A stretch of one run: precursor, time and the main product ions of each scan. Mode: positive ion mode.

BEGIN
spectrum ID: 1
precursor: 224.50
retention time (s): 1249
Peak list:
  (57.070, 138)
  (59.049, 142)
  (112.894, 131)
  (133.101, 136)
  (149.024, 1000)
  (159.067, 259)
  (177.054, 147)
  (181.119, 151)
  (205.158, 667)
  (207.158, 187)
  (209.157, 132)
  (217.108, 261)
  (219.175, 281)
  (220.180, 301)
END

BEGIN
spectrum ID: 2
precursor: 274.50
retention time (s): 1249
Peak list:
  (121.026, 40)
  (149.022, 1000)
  (150.026, 119)
  (205.084, 59)
  (256.297, 46)
END

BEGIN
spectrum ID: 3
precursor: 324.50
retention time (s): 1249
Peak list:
  (105.069, 112)
  (131.086, 224)
  (133.099, 141)
  (145.101, 193)
  (157.100, 130)
  (183.114, 126)
  (199.168, 146)
  (201.128, 129)
  (243.210, 117)
  (267.210, 193)
  (285.219, 389)
  (317.247, 1000)
  (318.249, 324)
  (319.272, 177)
END

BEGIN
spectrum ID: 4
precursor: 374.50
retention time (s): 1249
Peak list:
  (131.087, 239)
  (133.101, 242)
  (149.024, 360)
  (201.154, 506)
  (269.228, 510)
  (287.240, 924)
  (288.241, 284)
  (317.250, 765)
  (355.141, 247)
  (357.242, 1000)
  (358.244, 314)
  (363.313, 425)
  (370.332, 724)
  (371.333, 294)
END

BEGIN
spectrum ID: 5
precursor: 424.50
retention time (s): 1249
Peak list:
  (85.029, 259)
  (129.018, 365)
  (157.014, 198)
  (185.081, 479)
  (259.157, 309)
  (329.162, 231)
  (369.303, 200)
  (401.268, 768)
  (402.275, 239)
  (403.244, 203)
  (407.340, 191)
  (408.286, 323)
  (417.241, 1000)
  (418.244, 406)
END

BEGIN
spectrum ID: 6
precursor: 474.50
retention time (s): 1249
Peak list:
  (341.017, 802)
  (429.088, 489)
  (445.117, 585)
  (451.356, 353)
  (453.222, 364)
  (454.385, 1000)
  (455.398, 294)
  (459.304, 366)
  (463.354, 318)
  (464.350, 345)
  (465.358, 292)
  (466.307, 579)
  (468.397, 304)
  (470.256, 337)
END

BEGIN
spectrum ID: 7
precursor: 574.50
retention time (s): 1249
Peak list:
  (184.073, 411)
  (550.628, 632)
  (551.215, 127)
  (551.627, 414)
  (553.422, 236)
  (556.430, 151)
  (560.358, 152)
  (561.336, 128)
  (562.328, 1000)
  (563.333, 331)
  (564.401, 238)
  (565.406, 183)
  (569.431, 459)
  (570.447, 360)
END

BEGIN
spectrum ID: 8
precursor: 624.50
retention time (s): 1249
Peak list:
  (355.069, 555)
  (356.073, 254)
  (605.412, 221)
  (606.454, 947)
  (607.447, 312)
  (609.453, 316)
  (610.186, 1000)
  (611.186, 576)
  (612.182, 409)
  (613.188, 193)
  (614.178, 244)
  (614.488, 193)
  (618.382, 363)
  (620.423, 222)
END

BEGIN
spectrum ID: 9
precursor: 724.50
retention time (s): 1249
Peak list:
  (184.073, 1000)
  (185.076, 127)
  (682.454, 69)
  (701.575, 66)
  (702.537, 71)
  (703.575, 865)
  (704.579, 440)
  (705.583, 144)
  (706.557, 65)
  (708.492, 42)
  (715.580, 63)
  (717.586, 54)
  (718.582, 66)
  (719.568, 77)
END

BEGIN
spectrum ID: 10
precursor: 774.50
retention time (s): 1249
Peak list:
  (184.073, 636)
  (185.076, 106)
  (756.558, 382)
  (757.558, 227)
  (758.570, 226)
  (759.570, 111)
  (760.586, 1000)
  (761.593, 479)
  (762.596, 141)
  (767.540, 109)
  (768.578, 237)
  (769.577, 118)
  (770.580, 105)
  (772.574, 104)
END

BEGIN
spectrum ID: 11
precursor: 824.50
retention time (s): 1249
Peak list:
  (184.073, 356)
  (802.536, 75)
  (804.551, 102)
  (806.566, 1000)
  (807.570, 557)
  (808.575, 260)
  (809.582, 99)
  (810.600, 380)
  (811.604, 227)
  (812.605, 199)
  (818.507, 94)
  (820.527, 164)
  (821.534, 72)
  (822.527, 131)
END

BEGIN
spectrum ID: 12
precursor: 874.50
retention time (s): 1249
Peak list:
  (599.505, 377)
  (600.504, 208)
  (658.443, 127)
  (850.568, 415)
  (851.572, 476)
  (854.565, 223)
  (855.531, 1000)
  (856.550, 460)
  (857.548, 322)
  (858.559, 193)
  (863.583, 137)
  (868.559, 129)
  (870.538, 224)
  (872.558, 225)
END

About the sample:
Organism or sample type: Homo sapiens
MS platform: TripleTOF 5600+
Sample: method: SWATH positive mode; material: serum; clinical group: NASH without carcinoma
Dataset: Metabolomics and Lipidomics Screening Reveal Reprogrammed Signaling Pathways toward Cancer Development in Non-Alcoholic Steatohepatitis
